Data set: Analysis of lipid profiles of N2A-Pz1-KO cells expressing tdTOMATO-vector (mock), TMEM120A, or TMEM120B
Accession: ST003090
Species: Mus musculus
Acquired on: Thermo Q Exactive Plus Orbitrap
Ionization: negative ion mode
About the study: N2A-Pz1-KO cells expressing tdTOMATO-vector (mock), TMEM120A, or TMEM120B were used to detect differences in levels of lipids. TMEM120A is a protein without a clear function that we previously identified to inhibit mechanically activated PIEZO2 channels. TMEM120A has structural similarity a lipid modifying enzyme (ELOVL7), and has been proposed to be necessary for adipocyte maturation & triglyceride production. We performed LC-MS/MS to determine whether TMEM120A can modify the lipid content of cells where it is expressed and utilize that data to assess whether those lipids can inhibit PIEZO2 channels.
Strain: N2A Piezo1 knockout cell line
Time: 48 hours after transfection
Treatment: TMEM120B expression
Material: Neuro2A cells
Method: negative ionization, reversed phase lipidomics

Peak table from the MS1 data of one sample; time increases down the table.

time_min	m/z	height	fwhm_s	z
13.86	1189.766	9.8e4	7	-
13.86	866.651	9.2e4	5	-
13.86	880.632	8.4e4	8	-
13.86	381.374	3.3e5	11	-
13.86	598.542	2.6e5	11	-
13.86	919.630	2.0e5	14	-
13.86	599.545	1.8e5	11	-
13.86	609.902	1.2e5	4	-
13.86	841.619	1.2e5	10	-
13.86	253.144	8.3e4	5	-
13.86	802.563	7.9e4	5	-
13.87	816.614	3.1e5	15	-
13.87	597.473	1.7e5	7	-
13.87	765.586	1.6e5	10	-
13.87	729.545	1.4e5	15	-
13.87	799.533	1.4e5	9	-
13.88	860.603	2.9e5	9	-
13.88	241.181	6.6e4	10	-
13.89	824.543	3.8e5	10	1
13.89	907.628	2.0e5	15	-
13.89	663.629	1.7e5	7	-
13.89	945.648	1.1e5	7	-
13.90	610.542	3.5e5	9	-
13.90	755.545	2.3e5	8	-
13.90	732.556	9.1e4	3	-
13.90	975.036	9.0e4	5	-
13.91	834.615	3.7e5	10	-
13.91	1166.771	8.5e4	9	-
13.91	279.163	7.4e4	7	-
13.92	832.325	1.2e5	9	-
13.92	754.555	1.1e5	4	-
13.92	467.244	8.9e4	7	-
13.92	755.560	8.6e4	12	-
13.92	872.568	6.7e4	4	-
13.92	226.058	6.6e4	8	-
13.92	202.940	5.1e4	4	-
13.92	738.545	1.9e5	12	1
13.92	762.510	1.2e5	5	-
13.92	467.410	1.0e5	12	-
13.92	211.098	1.0e5	18	-
13.92	888.571	9.9e4	7	-
13.92	204.940	9.0e4	6	-
13.92	382.377	7.0e4	8	-
13.93	611.545	1.8e5	8	-
13.93	714.545	1.5e5	13	1
13.93	623.489	1.4e5	10	1
13.93	297.280	8.3e4	10	-
13.93	761.520	6.7e4	6	-
13.94	571.497	2.4e5	9	-
13.94	529.447	2.2e5	10	1
13.94	780.556	2.1e5	11	-
13.94	904.289	2.0e5	9	-
13.94	879.634	1.4e5	19	-
13.94	953.633	6.0e4	5	-
13.95	849.549	2.3e5	9	-
13.95	857.631	1.1e5	10	-
13.95	599.519	1.0e5	10	-
13.95	594.510	7.4e4	4	-
13.95	574.497	7.0e4	6	-
13.95	762.547	7.0e4	6	-
13.95	256.240	6.1e4	7	-
13.96	780.572	2.9e5	9	1
13.96	962.672	1.4e5	8	-
13.96	1165.767	1.2e5	13	-
13.96	270.252	6.3e4	8	-
13.96	867.658	6.3e4	5	-
13.96	803.887	5.3e4	5	-
13.97	623.014	9.6e4	15	-
13.97	952.629	8.9e4	9	-
13.97	217.003	7.7e4	7	-
13.97	866.651	7.2e4	6	-
13.98	807.588	3.2e5	12	1
13.98	598.516	3.0e5	7	-
13.98	882.674	2.6e5	10	1
13.98	1114.524	1.2e5	8	-
13.98	783.573	1.1e5	4	-
13.98	882.626	1.1e5	10	-
13.98	1142.554	9.4e4	7	-
13.98	232.975	6.8e4	3	-
13.98	573.495	6.1e4	6	-
13.98	581.371	5.7e4	6	-
13.98	803.630	5.3e4	6	-
13.99	878.631	2.1e5	9	-
13.99	645.557	1.2e5	8	-
13.99	1191.782	1.1e5	18	1
13.99	220.147	5.9e4	4	-
13.99	472.386	1.9e5	9	-
13.99	572.501	1.1e5	9	-
13.99	621.474	9.6e4	19	-
13.99	781.559	9.2e4	7	-
13.99	370.368	7.9e4	10	-
13.99	837.552	7.0e4	5	-
14.00	586.516	3.3e5	12	1
14.00	912.634	2.3e5	15	-
14.00	427.379	2.0e5	10	-
14.00	784.549	1.8e5	6	1
14.00	892.646	1.5e5	8	-
14.00	1112.960	1.2e5	6	1
14.00	528.450	8.7e4	15	-
14.00	883.629	8.4e4	13	-
14.00	732.546	7.3e4	8	-
14.00	460.330	5.7e4	5	-
14.00	891.889	5.4e4	4	-
14.00	303.233	5.2e4	5	-
14.01	250.976	1.9e5	12	-
14.01	903.617	9.4e4	8	-
14.01	899.650	6.4e4	9	-
14.02	435.421	2.6e5	17	-
14.02	860.632	1.7e5	11	-
14.02	923.285	1.4e5	11	-
14.02	815.646	1.2e5	10	-
14.02	921.644	1.0e5	24	-
14.02	633.619	9.9e4	11	-
14.02	413.364	6.5e4	8	-
14.03	913.637	1.7e5	5	-
14.03	499.364	1.3e5	7	-
14.03	874.560	1.2e5	10	-
14.03	431.048	5.9e4	13	-
14.03	417.322	5.2e4	3	-
14.04	527.446	2.0e5	9	-
14.04	1154.969	1.9e5	9	-
14.04	403.335	1.2e5	10	-
14.04	893.650	8.9e4	8	-
14.04	477.361	7.9e4	4	-
14.04	586.551	6.4e4	13	-
14.04	367.134	5.5e4	6	-
14.04	389.289	5.3e4	12	-
14.05	203.033	3.8e5	3	-
14.05	540.519	3.3e5	11	-
14.05	473.382	3.0e5	9	1
14.05	792.615	2.5e5	23	1
14.05	719.544	2.2e5	13	-
14.05	463.346	1.1e5	6	-
14.05	778.571	9.0e4	3	-
14.05	455.391	7.9e4	6	-
14.05	989.696	7.7e4	5	-
14.05	463.452	7.2e4	6	-
14.05	255.160	5.3e4	6	-
14.05	277.144	5.0e4	12	-
14.05	822.580	3.7e5	16	-
14.05	814.643	2.8e5	9	-
14.05	850.604	2.4e5	15	-
14.05	757.561	1.8e5	17	-
14.05	930.634	1.6e5	13	-
14.05	772.576	1.6e5	3	-
14.05	215.092	6.5e4	17	-
14.05	474.286	6.2e4	13	-
14.05	735.724	5.4e4	4	-
14.05	473.390	5.0e4	2	-
14.06	605.478	2.7e5	11	1
14.06	1155.972	1.6e5	7	1
14.06	569.526	1.0e5	11	-
14.06	436.424	9.6e4	19	-
14.06	673.506	8.8e4	12	-
14.06	555.384	8.8e4	10	-
14.06	405.332	5.2e4	4	-
14.06	239.095	5.0e4	20	-
14.07	659.546	2.3e5	17	1
14.07	802.562	1.0e5	15	-
14.07	720.546	7.3e4	9	-
14.07	475.377	7.3e4	12	-
14.07	542.490	7.1e4	10	-
14.07	989.194	5.4e4	5	-
14.08	818.573	2.5e5	17	1
14.08	920.641	1.7e5	25	-
14.08	428.379	1.1e5	8	-
14.08	842.632	6.5e4	6	-
14.08	756.593	5.7e4	10	-
14.09	473.282	2.6e5	11	-
14.09	772.586	2.0e5	5	-
14.09	689.551	1.0e5	16	-
14.09	499.398	6.9e4	7	-
14.09	204.940	6.1e4	26	-
14.09	313.165	5.0e4	9	-
14.10	756.557	3.7e5	16	-
14.10	649.504	1.6e5	11	1
14.10	477.027	6.2e4	8	-
14.11	555.536	2.1e5	9	-
14.11	1020.305	1.3e5	10	-
14.11	541.521	1.3e5	11	1
14.11	731.569	1.3e5	7	-
14.11	788.977	7.7e4	32	-
14.11	990.201	5.5e4	3	-
14.11	962.673	5.3e4	4	-
14.11	644.499	5.3e4	3	-
14.11	850.657	4.9e4	5	-
14.11	417.322	4.9e4	3	-
14.11	870.681	3.8e5	13	-
14.11	907.686	3.1e5	12	-
14.11	918.625	1.6e5	18	-
14.11	629.538	7.6e4	9	-
14.11	840.661	7.5e4	13	-
14.11	715.565	7.0e4	19	-
14.11	837.552	5.8e4	6	-
14.12	823.584	2.6e5	15	-
14.12	850.562	1.2e5	13	1
14.12	700.546	8.8e4	12	-
14.12	603.513	7.7e4	5	-
14.12	1042.844	6.1e4	12	-
14.13	897.645	3.0e5	15	-
